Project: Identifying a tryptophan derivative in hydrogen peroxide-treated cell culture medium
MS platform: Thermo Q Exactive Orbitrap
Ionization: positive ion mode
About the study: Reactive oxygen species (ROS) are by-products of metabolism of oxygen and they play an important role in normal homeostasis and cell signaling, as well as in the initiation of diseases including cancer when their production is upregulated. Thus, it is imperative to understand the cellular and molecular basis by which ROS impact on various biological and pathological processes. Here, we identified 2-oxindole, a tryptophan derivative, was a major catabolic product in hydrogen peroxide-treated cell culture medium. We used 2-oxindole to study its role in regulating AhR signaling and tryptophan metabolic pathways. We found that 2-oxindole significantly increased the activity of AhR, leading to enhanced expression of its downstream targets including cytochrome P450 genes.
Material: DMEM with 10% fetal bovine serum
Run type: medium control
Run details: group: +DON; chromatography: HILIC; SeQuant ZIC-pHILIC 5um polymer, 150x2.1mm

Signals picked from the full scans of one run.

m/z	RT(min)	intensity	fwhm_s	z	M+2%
203.150	16.04	2.5e5	18	1	-
223.954	16.04	3.3e4	237	-	-
309.165	16.04	3.3e4	64	-	-
145.014	16.10	2.4e4	8	-	-
164.930	16.20	5.8e4	193	-	-
214.646	16.22	2.2e4	18	-	-
164.128	16.29	1.3e5	24	1	-
212.139	16.29	2.8e4	35	-	-
212.039	16.38	4.4e4	21	-	-
144.950	16.38	2.6e4	76	-	-
145.014	16.54	2.4e4	25	-	-
179.128	16.59	5.6e4	22	2	-
357.249	16.61	4.4e4	26	1	-
76.076	16.70	9.8e4	22	-	-
298.186	16.73	2.8e4	31	-	-
73.077	16.77	2.3e4	23	-	-
189.159	16.80	2.2e5	18	1	-
145.014	17.03	2.2e4	11	-	-
212.151	17.24	4.9e4	21	-	-
133.125	17.26	3.2e4	10	-	-
133.070	17.31	3.3e4	29	-	-
125.038	17.33	1.5e5	538	-	-
212.038	17.35	4.5e4	25	-	-
116.048	17.35	2.9e4	18	-	-
144.950	17.35	2.3e4	40	-	-
155.079	17.38	2.1e4	24	-	-
124.041	17.40	1.4e5	25	-	-
139.050	17.40	6.6e4	372	-	-
138.114	17.40	4.8e4	25	-	-
117.102	17.40	3.9e4	21	-	-
70.066	17.42	1.2e5	26	-	-
134.094	17.42	9.8e4	23	-	-
100.076	17.42	7.4e4	37	-	-
117.068	17.42	6.3e4	23	-	-
121.088	17.42	3.3e4	26	-	-
177.087	17.42	2.6e4	21	-	-
133.069	17.45	3.7e4	21	-	-
136.950	17.47	3.2e4	119	-	-
72.081	17.61	1.2e5	36	-	-
137.984	17.72	1.3e5	197	-	-
122.006	17.74	1.2e5	226	-	-
216.631	17.77	3.2e4	21	-	-
145.014	17.79	2.5e4	25	-	-
168.946	17.81	2.5e4	168	-	-
120.972	17.88	7.6e4	190	-	-
247.164	17.88	3.6e4	42	-	-
144.102	17.98	1.2e5	24	1	-
123.594	18.11	8.3e4	21	-	-
144.927	18.11	4.1e4	175	-	-
123.055	18.28	7.3e4	64	-	-
255.097	18.30	8.5e4	35	1	-
165.070	18.30	2.8e4	486	-	-
166.064	18.35	8.2e4	502	-	-
142.052	18.35	3.5e4	277	-	-
195.974	18.39	2.8e4	175	-	-
186.944	18.44	5.5e4	186	-	-
145.014	18.44	2.3e4	19	-	-
202.921	18.46	6.1e4	186	-	-
193.094	18.55	4.1e4	69	-	-
250.050	18.58	1.0e5	124	1	-
304.936	18.62	3.0e4	100	-	-
212.039	18.65	4.6e4	36	-	-
144.951	18.65	2.3e4	15	-	-
145.013	18.69	2.8e4	58	-	-
139.050	18.72	6.8e4	47	-	-
147.080	18.76	6.8e4	8	-	-
147.144	18.81	1.0e5	8	-	-
144.950	18.85	2.6e4	21	-	-
82.014	18.88	2.3e4	15	-	-
147.146	18.90	1.4e5	7	-	-
212.152	18.90	5.7e4	15	-	-
130.114	18.90	4.6e4	12	-	-
147.015	18.90	4.5e4	21	-	-
147.209	18.90	4.1e4	19	-	-
155.163	18.90	3.0e4	8	-	-
406.188	18.92	1.3e5	51	-	-
124.041	18.92	1.2e5	19	-	-
600.282	18.92	4.9e4	34	-	-
267.061	18.92	2.9e4	26	-	-
213.093	18.92	2.2e4	23	-	-
147.080	18.95	2.1e5	7	1	-
212.038	18.95	8.0e4	14	-	-
130.059	18.95	7.3e4	12	-	-
359.203	18.95	7.1e4	20	-	-
249.066	18.95	3.3e4	30	-	-
112.076	18.95	3.1e4	31	-	-
315.187	18.95	2.5e4	15	-	-
191.076	18.97	2.2e5	23	1	-
155.091	18.97	5.2e4	12	-	-
266.078	18.97	4.3e4	27	-	-
360.195	18.97	2.1e4	22	-	-
129.102	18.99	2.5e5	25	-	-
210.108	18.99	6.5e4	23	-	-
225.051	18.99	5.3e4	25	-	-
231.068	18.99	4.2e4	27	-	-
291.023	18.99	2.3e4	27	-	-
154.123	19.01	1.2e5	19	-	-
212.150	19.01	8.4e4	16	-	-
226.085	19.01	8.2e4	26	1	-
199.090	19.01	4.4e4	25	-	-
154.130	19.01	3.9e4	22	-	-
136.100	19.01	3.0e4	25	-	-
236.072	19.01	2.7e4	242	-	-
82.014	19.01	2.4e4	14	-	-
84.095	19.01	2.4e4	16	-	-
177.108	19.04	1.5e5	21	-	-
147.081	19.04	1.3e5	19	-	-
366.214	19.04	1.3e5	19	1	-
148.110	19.04	8.8e4	20	-	-
209.074	19.04	8.2e4	26	1	14
267.112	19.04	8.0e4	22	-	-
199.116	19.04	7.6e4	23	-	-
212.040	19.04	5.9e4	19	-	-
251.134	19.04	5.1e4	20	-	-
130.060	19.04	4.4e4	12	-	-
406.690	19.04	3.7e4	47	2	-
289.043	19.04	3.0e4	20	-	-
213.094	19.04	2.9e4	20	-	-
363.045	19.04	2.7e4	19	-	-
145.014	19.04	2.6e4	30	-	-
331.164	19.04	2.5e4	18	-	-
101.108	19.06	2.2e4	26	-	-
235.080	19.08	4.1e4	277	-	-
139.050	19.13	7.0e4	47	-	-
128.071	19.15	6.1e4	34	-	-
99.092	19.15	5.0e4	18	-	-
397.183	19.15	2.8e4	36	-	-
102.092	19.17	7.4e4	40	-	-
147.015	19.17	2.3e4	7	-	-
130.113	19.24	2.8e4	14	-	-
155.162	19.24	2.3e4	10	-	-
144.951	19.26	2.5e4	22	-	-
147.080	19.40	5.4e4	15	-	-
144.950	19.40	2.7e4	23	-	-
256.107	19.47	3.1e4	587	-	-
193.094	19.49	3.1e4	26	-	-
185.081	19.63	2.6e4	7	-	-
175.161	19.70	1.3e5	4	-	-
239.922	19.75	2.8e4	268	-	-
228.195	19.77	4.2e4	655	-	-
139.050	19.79	6.3e4	8	-	-
223.944	19.79	2.6e4	182	-	-
175.159	19.81	2.4e5	7	-	-
185.171	19.81	1.0e5	7	-	-
180.159	19.81	2.9e4	264	-	-
88.087	19.84	4.5e4	22	-	-
155.981	19.84	2.2e4	52	-	-
180.044	19.86	1.6e5	261	-	-
185.082	19.86	1.4e5	7	-	-
233.914	19.86	9.0e4	344	-	-
197.008	19.86	5.1e4	249	-	-
235.912	19.88	8.3e4	350	-	-
212.149	19.91	5.9e4	21	-	-
166.980	19.91	3.2e4	504	-	-
213.093	19.91	2.5e4	21	-	-
174.992	19.93	8.8e4	9	-	-
175.244	19.93	7.1e4	21	-	-
184.989	19.93	5.0e4	9	-	-
130.097	19.95	2.5e5	32	-	-
124.041	19.95	1.2e5	66	-	-
212.038	19.95	6.4e4	42	-	-
186.133	19.95	5.8e4	12	-	-
127.073	19.95	4.1e4	563	-	-
123.955	19.95	2.3e4	369	-	-
185.081	19.97	2.7e5	24	-	-
197.100	19.97	2.1e5	25	-	-
165.067	19.97	6.2e4	503	-	-
70.066	19.97	4.3e4	33	-	-
74.085	19.97	2.1e4	65	-	-
264.100	19.99	3.4e4	25	-	-
253.095	19.99	2.5e4	28	-	-
116.071	20.02	2.3e5	39	1	-
386.205	20.02	8.1e4	24	-	-
219.082	20.02	6.4e4	22	-	-
194.084	20.02	5.8e4	355	-	-
396.214	20.02	5.4e4	21	-	-
238.114	20.02	4.7e4	25	-	-
254.092	20.02	4.5e4	28	-	-
237.080	20.02	2.9e4	23	-	-
185.172	20.04	2.7e5	7	-	-
219.108	20.04	1.8e5	25	1	-
158.092	20.04	1.6e5	28	-	-
138.105	20.04	1.0e5	12	-	-
187.131	20.04	7.5e4	26	-	-
167.103	20.04	6.7e4	28	-	-
212.151	20.04	6.6e4	13	-	-
139.050	20.04	5.7e4	12	-	-
248.122	20.04	3.2e4	25	-	-
149.023	20.04	3.2e4	564	-	-
145.014	20.04	3.1e4	14	-	-
241.154	20.04	2.5e4	408	-	-
207.109	20.06	1.3e5	24	-	-
182.023	20.06	5.4e4	329	-	-
304.247	20.06	3.1e4	421	-	-
166.086	20.06	2.5e4	31	-	-
221.016	20.06	2.4e4	62	-	-
158.096	20.06	2.2e4	22	-	-
183.120	20.06	2.2e4	32	-	-
229.116	20.08	1.1e5	25	-	-
122.084	20.08	8.5e4	31	-	-
